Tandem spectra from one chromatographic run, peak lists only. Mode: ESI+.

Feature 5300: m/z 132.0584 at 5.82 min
Dominant at m/z 44.051, 68.050, 84.044.
Major at m/z 41.040, 86.065, 56.050, 58.066, 43.031.
Minor at m/z 85.048, 72.058, 90.057, 42.034, 45.020, 55.903, 57.056, 62.926, 69.071, 87.039, 92.121, 114.059.
Trace at m/z 46.010, 48.070, 49.932, 53.041, 53.972, 54.077, 58.994, 60.901, 65.885, 66.039, 66.880, 67.043, 68.887, 70.028, 89.063, 91.958.

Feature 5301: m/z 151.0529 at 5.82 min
Dominant at m/z 65.038, 86.051.
Major at m/z 68.044, 87.060, 96.988, 42.035, 43.039, 45.032, 48.057, 50.990, 51.973, 52.984, 53.988, 56.047, 58.017, 60.954, 69.036, 69.907, 72.945, 74.891, 76.003, 77.876, 80.885, 83.031, 88.997, 89.902, 90.059, 91.058, 93.019, 95.069, 104.045, 110.967, 111.927, 114.914, 115.986, 117.007.

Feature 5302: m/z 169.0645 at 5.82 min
Dominant at m/z 124.040, 134.071, 96.047, 151.055.
Major at m/z 57.071, 95.066, 152.034.
Minor at m/z 43.021, 79.055, 82.048, 106.035, 107.900, 40.928, 42.039, 44.057, 44.920, 46.901, 49.069, 50.984, 52.000, 53.978, 109.064, 110.104, 110.866, 115.154, 120.916, 121.109, 122.160, 123.061, 123.892, 124.988, 126.958, 127.964, 128.972, 129.838, 131.015.

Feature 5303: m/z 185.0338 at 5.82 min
Dominant at m/z 124.009, 96.012.
Major at m/z 55.982, 67.983, 87.102.
Minor at m/z 45.032, 65.965, 80.967, 81.964, 83.975, 96.999, 97.998, 98.989, 102.974, 56.968, 61.081, 69.048, 72.078, 83.087, 89.037, 108.143, 109.986, 112.007, 113.990, 125.003, 126.008, 133.011, 151.053, 116.852, 121.901, 126.974, 134.969, 138.867, 149.060, 149.826, 156.944.

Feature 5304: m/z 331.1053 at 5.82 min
Dominant at m/z 185.030.
Major at m/z 124.011.
Minor at m/z 313.094, 141.040.
Trace at m/z 139.021, 203.037, 142.021, 242.056, 70.065, 167.021, 296.057, 314.072, 96.015, 97.996, 295.079.

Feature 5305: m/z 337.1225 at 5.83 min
Dominant at m/z 191.048.
Trace at m/z 173.031, 185.032, 319.098, 124.012.

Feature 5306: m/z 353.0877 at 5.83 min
Dominant at m/z 191.047, 353.084, 207.016.
Minor at m/z 335.077, 336.065, 225.030, 282.056, 337.110.
Trace at m/z 173.037, 189.987, 264.031, 266.116, 272.040, 290.275, 318.047, 65.056, 92.089, 109.918, 146.988, 151.031, 162.995, 178.860, 185.019, 189.001, 189.883, 192.949, 206.014, 209.051, 209.940, 220.040, 228.970, 246.107, 252.112, 274.065, 284.801, 305.062.

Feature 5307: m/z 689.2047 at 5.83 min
Dominant at m/z 521.147, 689.204, 543.130.
Minor at m/z 525.107, 353.089.
Trace at m/z 375.081, 527.167, 544.129, 191.045, 207.022, 357.058, 359.120, 507.098, 683.207, 110.098, 168.087, 208.190, 287.950, 335.092, 335.326, 339.962, 342.969, 360.119, 397.065, 448.125, 505.185, 519.515, 521.818, 522.152, 526.103, 531.335, 537.097, 545.612, 552.904, 596.828, 671.172.

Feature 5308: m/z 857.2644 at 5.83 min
Dominant at m/z 857.262, 711.189, 689.212.
Minor at m/z 521.141, 543.136.
Trace at m/z 673.234, 690.201, 527.174, 370.287, 460.294, 525.123, 566.857, 687.099, 854.622, 144.173, 151.161, 186.989, 250.212, 304.775, 359.096, 375.075, 428.167, 433.429, 449.927, 468.937, 485.360, 504.241, 505.138, 507.104, 514.792, 544.142, 565.132, 569.859, 570.742, 671.583, 688.492.

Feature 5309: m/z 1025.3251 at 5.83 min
Dominant at m/z 1025.321.
Major at m/z 879.238.
Minor at m/z 689.201, 857.254, 711.197.
Trace at m/z 521.157, 543.136, 690.201, 693.206, 733.173, 783.646, 841.293, 858.270, 177.815, 232.917, 251.886, 255.989, 269.720, 369.949, 444.942, 457.660, 466.087, 492.018, 520.349, 527.167, 659.290, 673.241, 695.242, 705.149, 708.448, 714.138, 721.167, 730.838, 784.657, 845.934, 848.929.

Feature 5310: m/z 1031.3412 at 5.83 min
Dominant at m/z 1031.347.
Minor at m/z 695.228, 885.270, 863.272, 1025.321.
Trace at m/z 527.164, 879.242, 717.225, 739.194, 549.146, 689.227, 857.274, 864.288, 1028.118.

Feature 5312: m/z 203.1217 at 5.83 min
Dominant at m/z 70.067.
Major at m/z 98.062, 144.071.
Minor at m/z 71.052, 116.076, 60.057, 88.078, 100.082, 115.095, 56.051, 74.025, 112.093, 158.101, 44.049, 46.030, 58.032, 72.087, 95.064, 99.047, 130.106.
Trace at m/z 43.031, 55.058, 77.074, 82.067, 82.999, 84.082, 85.078, 101.012, 102.023, 124.089, 125.080, 126.057, 127.168, 140.081, 164.055, 175.128.

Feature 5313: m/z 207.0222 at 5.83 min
Dominant at m/z 70.065, 106.064.
Major at m/z 60.059, 83.000, 100.081, 101.008, 120.083, 143.085, 161.138, 175.117, 40.008, 134.055, 142.063, 144.070, 144.860, 146.013, 147.144, 148.013, 149.110, 150.036, 154.177, 155.112, 157.002, 158.922, 160.087, 160.938, 161.831, 162.110, 162.819, 163.140, 166.832, 169.992, 174.069, 174.214, 174.990, 175.878.

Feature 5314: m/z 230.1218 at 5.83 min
Dominant at m/z 70.068, 84.047.
Major at m/z 130.051.
Minor at m/z 94.065, 143.096, 168.066, 71.069, 122.064, 142.094, 58.068, 60.084, 100.078, 102.057, 124.078, 127.092, 140.080, 150.060, 173.099.
Trace at m/z 41.041, 43.029, 55.020, 56.043, 59.072, 85.037, 87.062, 98.058, 101.076, 112.074, 114.063, 115.063, 125.091, 126.094, 128.010, 166.045, 171.090, 172.113.

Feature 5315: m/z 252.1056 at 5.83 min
Dominant at m/z 70.069, 173.073.
Major at m/z 83.049, 84.049, 99.057, 101.067, 112.028, 122.065, 123.058, 124.923, 130.048, 143.093, 146.072, 152.069, 153.071, 161.073, 164.991, 167.091, 177.067, 188.084, 208.121, 230.154, 162.909, 163.875, 164.186, 164.848, 165.981, 169.196, 170.170, 171.211, 171.936, 174.994, 175.163, 175.994, 177.843, 178.101.

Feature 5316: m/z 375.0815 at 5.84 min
Dominant at m/z 207.020.
Minor at m/z 191.046, 135.044, 168.971, 200.142.
Trace at m/z 70.068, 86.100, 128.068, 147.064, 177.844, 185.885, 193.060, 207.192, 211.167, 212.249, 229.049, 234.987, 244.160, 252.176, 262.169, 271.188, 273.237, 285.119, 288.202, 301.205, 313.213, 331.106, 333.024, 339.972, 358.222, 235.737, 236.104, 237.125, 237.958, 240.737, 241.173.

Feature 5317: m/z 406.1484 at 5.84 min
Dominant at m/z 406.150.
Minor at m/z 207.016, 244.085, 305.098, 388.131.
Trace at m/z 185.028, 203.061, 40.041, 97.031, 112.047, 116.071, 126.055, 127.960, 140.008, 144.055, 186.077, 187.150, 204.088, 207.189, 222.943, 226.068, 231.876, 259.051, 260.184, 262.747, 299.170, 359.975, 388.372, 290.112, 290.701, 294.154, 295.197, 296.163, 296.320, 307.948, 309.689.

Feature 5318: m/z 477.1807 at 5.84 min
Dominant at m/z 331.103.
Minor at m/z 314.072, 313.094, 185.030.
Trace at m/z 141.039, 406.147, 124.006, 147.079, 203.037, 244.094, 330.099, 332.089, 477.183.

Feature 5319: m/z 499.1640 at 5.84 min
Dominant at m/z 353.086.
Minor at m/z 331.103.
Trace at m/z 191.048, 335.087, 313.104, 169.064, 314.092, 352.014.

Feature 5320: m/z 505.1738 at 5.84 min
Dominant at m/z 359.106, 191.046.
Major at m/z 337.107.
Minor at m/z 353.091, 505.169.
Trace at m/z 169.064, 341.097, 324.053, 342.074, 41.052, 64.032, 99.998, 130.037, 151.058, 261.141, 274.149, 282.099, 288.990, 319.098, 323.069, 325.032, 335.094, 336.065, 352.210, 360.108, 363.173, 377.103, 397.154, 429.864, 469.046, 479.738, 499.229, 357.999, 362.188, 363.013, 366.249.

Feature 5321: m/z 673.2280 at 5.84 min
Dominant at m/z 673.226, 527.147.
Major at m/z 505.169, 509.144.
Minor at m/z 359.114, 191.040, 337.112, 491.132.
Trace at m/z 381.073, 177.210, 186.206, 233.973, 324.050, 342.071, 360.076, 383.896, 393.973, 427.280, 494.080, 508.399, 513.205, 528.142, 560.686, 591.802, 611.189, 639.592, 647.825, 652.928, 671.247, 441.878, 445.063, 445.772, 447.260, 451.278, 451.511, 502.941.

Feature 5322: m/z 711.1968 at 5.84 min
Dominant at m/z 527.167, 543.139.
Minor at m/z 375.080, 711.207, 359.103, 565.118, 673.219, 191.040, 207.016.
Trace at m/z 397.061, 505.159, 509.134, 48.039, 108.989, 128.949, 180.129, 288.138, 337.091, 342.664, 346.232, 361.926, 381.095, 405.980, 544.158, 552.335, 557.297, 559.117, 596.049, 619.647, 621.527, 673.419, 689.200, 690.156, 693.146, 435.955, 436.251.

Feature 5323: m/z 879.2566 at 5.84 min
Dominant at m/z 879.266, 543.142.
Major at m/z 733.180, 711.203, 695.220, 527.157.
Minor at m/z 359.116, 565.134, 375.072, 697.957, 806.163.
Trace at m/z 190.074, 207.032, 209.840, 228.275, 243.800, 259.862, 294.330, 295.805, 302.903, 306.728, 319.927, 379.891, 381.098, 391.047, 394.113, 408.211, 410.822, 419.078, 441.338, 587.083, 635.971, 707.846, 711.323, 712.126, 716.852.

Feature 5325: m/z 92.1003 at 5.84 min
Dominant at m/z 41.038, 45.065, 42.043.
Major at m/z 46.074, 73.062, 44.061, 72.056, 74.068.
Minor at m/z 47.070, 43.057, 48.056, 75.936, 45.941, 49.060, 50.969, 52.016, 52.909, 55.957, 60.027, 61.010, 62.094, 66.057, 67.051, 69.046, 82.976, 83.099, 85.981, 90.071.

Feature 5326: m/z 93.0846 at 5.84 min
Dominant at m/z 49.059.
Minor at m/z 45.001, 46.038, 42.042.
Trace at m/z 43.046, 41.037, 47.077, 48.910, 73.059, 40.029, 40.911, 43.990, 47.933, 48.054, 49.946, 52.010, 56.023, 57.956, 59.971, 66.046, 67.067, 68.001, 68.962, 75.091, 77.041, 81.922, 82.933, 87.011, 89.930.

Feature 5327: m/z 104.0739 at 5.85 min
Dominant at m/z 45.034.
Major at m/z 43.018, 41.040, 69.035.
Minor at m/z 60.082, 87.045.
Trace at m/z 58.068, 68.050, 86.062, 44.050.

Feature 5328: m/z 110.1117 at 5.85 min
Dominant at m/z 49.060.
Minor at m/z 73.060, 45.065, 46.039, 93.085, 74.065, 42.041, 41.036.
Trace at m/z 72.052, 44.058, 92.099, 48.055.

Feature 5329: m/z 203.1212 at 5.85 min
Dominant at m/z 70.067.
Major at m/z 49.061, 98.064.
Minor at m/z 144.066, 60.058, 116.074, 71.049, 100.077, 130.099, 88.076, 72.084, 93.084, 97.077, 112.098, 158.096.
Trace at m/z 43.056, 46.028, 56.054, 58.031, 73.062, 74.028, 81.032, 84.042, 92.103, 95.063, 99.043, 115.093, 140.080, 141.071, 55.017, 68.050, 69.035, 82.067, 85.017, 86.875, 102.053.

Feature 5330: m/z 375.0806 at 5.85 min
Dominant at m/z 207.018.
Minor at m/z 191.044.
Trace at m/z 84.047, 86.097, 147.117, 175.124, 262.150, 65.043, 70.070, 71.055, 72.081, 98.067, 112.065, 115.092, 116.071, 121.025, 129.090, 141.101, 168.960, 169.099, 169.963, 201.074, 204.038, 217.121, 231.046, 245.129, 257.171, 288.221, 288.749, 316.192, 334.989, 340.156, 341.017, 341.131, 345.111, 357.045.

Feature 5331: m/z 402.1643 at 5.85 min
Dominant at m/z 402.163, 331.121.
Major at m/z 199.072.
Minor at m/z 112.087, 190.798, 207.028, 226.079, 43.019, 61.092, 70.065, 84.008, 116.007, 128.030, 129.060, 138.012, 186.092, 225.196, 267.180, 271.841, 285.033, 289.145, 337.156, 340.169, 358.097, 371.323, 385.246, 390.983, 396.348, 302.969, 307.709, 310.203, 311.256, 311.725, 313.111, 314.987, 315.700.

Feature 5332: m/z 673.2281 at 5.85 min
Dominant at m/z 527.147, 673.230.
Major at m/z 505.166.
Minor at m/z 509.144, 337.117, 359.111, 184.209, 395.165, 503.603.
Trace at m/z 63.940, 71.890, 143.962, 191.052, 203.159, 207.026, 215.946, 244.089, 285.738, 290.857, 300.175, 315.810, 325.392, 331.137, 338.258, 372.887, 381.084, 414.162, 491.132, 492.120, 510.105, 518.410, 521.124, 522.167, 525.484, 526.215, 535.573.

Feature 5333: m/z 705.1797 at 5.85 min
Dominant at m/z 559.100, 705.182, 521.159.
Major at m/z 537.116, 505.159, 527.163.
Minor at m/z 673.226, 191.046, 359.095, 509.144, 557.403, 171.914, 187.959, 207.005, 214.948, 215.820, 226.110, 228.161, 264.022, 324.733, 360.095, 361.101, 368.099, 369.062, 374.289, 387.334, 391.047, 433.792, 471.005, 484.444, 491.117, 502.119, 513.666, 519.855, 528.048, 530.143.

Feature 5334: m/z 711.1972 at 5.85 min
Dominant at m/z 543.132, 527.160.
Major at m/z 375.080, 711.192.
Minor at m/z 359.103, 207.026, 565.124, 191.044, 521.147, 397.056, 537.139.
Trace at m/z 314.962, 528.122, 559.104, 689.185, 695.212, 102.854, 113.082, 127.962, 201.058, 213.151, 234.888, 295.354, 312.117, 332.058, 337.125, 340.669, 342.859, 360.100, 363.975, 381.117, 413.256, 454.463, 475.554, 511.382, 518.939.

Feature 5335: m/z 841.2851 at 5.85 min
Dominant at m/z 841.284, 695.205, 673.237.
Major at m/z 527.141.
Minor at m/z 543.129, 207.024, 375.080, 711.173.
Trace at m/z 77.877, 92.105, 128.027, 143.925, 147.873, 203.899, 347.987, 352.838, 358.813, 359.114, 368.657, 390.786, 399.268, 453.062, 474.513, 505.159, 521.660, 524.653, 549.152, 550.942, 565.128, 619.273, 644.624, 657.158, 677.210, 689.145, 694.590, 711.286.

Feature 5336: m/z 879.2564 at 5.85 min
Dominant at m/z 879.250, 543.142.
Major at m/z 711.196, 695.227, 527.167, 733.168.
Minor at m/z 841.288, 359.095, 375.078, 673.222, 841.403, 863.271.
Trace at m/z 57.958, 147.182, 155.049, 160.135, 191.044, 207.032, 294.101, 297.190, 325.053, 335.169, 384.463, 391.747, 397.056, 415.232, 456.794, 473.938, 521.140, 526.073, 549.136, 565.138, 567.318, 617.473, 667.176, 672.566.

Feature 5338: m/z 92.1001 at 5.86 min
Dominant at m/z 45.065.
Major at m/z 42.044, 41.037, 73.061.
Minor at m/z 44.060, 46.073, 72.054, 74.069, 40.032.
Trace at m/z 48.059, 49.058, 60.055, 61.066, 67.992, 74.972, 81.904, 88.079, 41.919, 46.913, 52.075, 53.035, 55.936, 57.898, 60.964, 61.959, 62.089, 63.906, 65.090, 70.977, 76.095, 77.950, 79.097, 81.067, 82.955, 85.120, 86.910.

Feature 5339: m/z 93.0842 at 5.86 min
Dominant at m/z 49.060.
Minor at m/z 44.999, 46.042.
Trace at m/z 42.041, 73.061, 93.084, 41.036, 43.046, 48.914, 47.075, 48.055, 74.068, 41.918, 43.932, 46.916, 52.018, 53.030, 54.018, 57.013, 58.960, 64.978, 67.021, 70.018, 72.939, 75.898, 77.038, 79.997, 81.086, 83.984, 85.028, 90.070.

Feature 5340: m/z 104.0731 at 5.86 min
Dominant at m/z 45.034.
Major at m/z 43.018, 41.039, 69.035.
Minor at m/z 87.044, 60.080, 58.065.
Trace at m/z 44.051, 68.051.

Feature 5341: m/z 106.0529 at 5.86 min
Dominant at m/z 42.035, 60.046.
Minor at m/z 43.019.
Trace at m/z 70.030.

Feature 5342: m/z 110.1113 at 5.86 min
Dominant at m/z 49.060.
Minor at m/z 46.038, 73.059, 45.065, 93.084, 74.067, 42.041.
Trace at m/z 72.054, 41.037, 44.058, 92.097.

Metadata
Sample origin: Homo sapiens
MS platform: ABI Sciex 6600 TripleTOF
Preparation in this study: Cells extracted with acetonitrile:methanol:water 2:2:1 with labeled internal standards, homogenized, sonicated, dried, reconstituted in 50% acetonitrile; HILIC (BEH Amide) UPLC with TripleTOF 6600 IDA, positive mode.
Sample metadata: material: breast cancer cells; strain: MCF-7; genotype: wild type; chromatography: Reversed phase; ACQUITY UPLC BEH Amide (100 x 2.1mm,1.7um)
Dataset: Untargeted metabolomic profile in control and YEATS4 knockdown MCF-7 cells
